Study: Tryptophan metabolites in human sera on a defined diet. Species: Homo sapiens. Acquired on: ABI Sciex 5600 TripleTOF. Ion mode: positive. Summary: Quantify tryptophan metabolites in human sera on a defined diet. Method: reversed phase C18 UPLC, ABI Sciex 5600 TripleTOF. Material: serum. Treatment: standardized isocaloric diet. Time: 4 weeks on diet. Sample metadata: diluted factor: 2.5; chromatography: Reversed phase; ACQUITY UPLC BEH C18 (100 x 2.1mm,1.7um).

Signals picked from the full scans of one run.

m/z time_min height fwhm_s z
273.830 2.00 8.4e1 14 -
109.913 2.00 8.0e1 16 -
137.072 2.00 8.0e1 18 -
125.998 2.00 7.5e1 62 -
220.087 2.00 6.7e1 14 -
57.073 2.00 6.4e1 18 -
128.119 2.00 6.4e1 18 -
198.132 2.00 6.3e1 32 -
135.129 2.00 6.2e1 21 -
103.047 2.00 6.0e1 30 -
161.028 2.00 5.7e1 14 -
285.314 2.00 5.7e1 14 -
174.168 2.00 5.6e1 16 -
88.083 2.00 5.3e1 28 -
136.087 2.03 4.8e2 9 -
150.070 2.03 1.0e2 16 -
196.118 2.03 8.5e1 25 -
181.118 2.03 6.3e1 32 -
268.136 2.03 5.5e1 9 -
121.040 2.03 4.2e1 51 -
94.073 2.07 3.1e2 11 -
146.074 2.07 2.5e2 11 -
180.121 2.07 2.5e2 11 -
127.062 2.07 1.6e2 9 -
199.129 2.07 1.5e2 16 -
223.089 2.07 1.2e2 14 -
202.129 2.07 8.1e1 18 -
117.065 2.07 7.3e1 21 -
172.995 2.07 6.6e1 14 -
181.139 2.07 5.1e1 18 -
182.982 2.07 4.3e1 14 -
144.079 2.11 1.6e2 18 -
171.099 2.11 1.0e2 23 -
150.035 2.11 7.5e1 14 -
200.115 2.11 3.5e1 14 -
117.945 2.15 6.7e2 16 -
352.354 2.15 6.2e2 21 -
353.360 2.15 5.4e2 11 1
127.051 2.15 4.6e2 11 -
113.973 2.15 4.4e2 16 -
